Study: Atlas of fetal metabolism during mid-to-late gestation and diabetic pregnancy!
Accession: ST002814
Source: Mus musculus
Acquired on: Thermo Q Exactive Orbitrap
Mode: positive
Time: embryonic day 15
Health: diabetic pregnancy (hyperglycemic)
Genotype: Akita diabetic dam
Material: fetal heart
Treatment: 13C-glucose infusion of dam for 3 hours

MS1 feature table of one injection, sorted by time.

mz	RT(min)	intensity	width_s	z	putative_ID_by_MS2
462.298	2.18	6.6e5	21	1
282.402	2.18	3.9e5	25	1
222.053	2.18	3.8e5	28	-
168.123	2.18	3.0e5	25	-
151.097	2.23	3.9e5	34	-
173.129	2.23	1.9e5	34	-
208.155	2.28	4.1e5	37	-
251.049	2.28	1.9e5	47	-
328.341	2.28	1.7e5	37	-
298.097	2.33	1.4e6	44	1
342.311	2.33	3.3e5	55	1
282.349	2.33	2.0e5	34	-
123.056	2.38	6.2e5	19	-	C6H6N2O [M+H]+
385.343	2.38	3.9e5	68	1
381.298	2.38	2.7e5	68	-
202.180	2.54	1.1e6	37	1	C11H24NO2+
304.300	2.54	2.8e5	37	1
404.327	2.54	1.9e5	22	-
244.264	2.54	1.8e5	50	1
123.056	2.59	5.9e6	29	1	C6H6N2O [M+H]+
282.158	2.59	2.6e5	55	-
188.128	2.69	1.2e6	56	1
170.118	2.69	7.1e5	56	1
153.066	2.69	6.6e5	31	1
204.123	2.69	1.7e5	57	-	C9H18NO4+
232.155	2.96	4.9e5	48	1
168.066	3.01	3.7e5	29	1
174.113	3.07	1.8e5	55	1
268.104	3.39	2.1e6	42	1	C10H14N5O4+
242.100	3.55	1.1e6	45	1	pantothenic acid, C9H17NO5 [M+Na]+
134.027	3.55	2.8e5	35	1
220.118	3.61	1.1e7	48	1	pantothenic acid, C9H17NO5 [M+H]+
136.062	3.71	3.1e6	35	1
202.108	3.71	1.9e5	55	1	C9H16NO4+
218.139	3.82	7.5e5	45	1
215.139	3.82	4.1e5	23	1
144.066	3.82	3.4e5	55	1
114.067	3.87	2.1e6	36	1	C4H8N3O+
239.139	3.87	3.6e5	292	-	C12H19N2O3+
166.086	3.93	7.0e6	13	-	C9H12NO2+
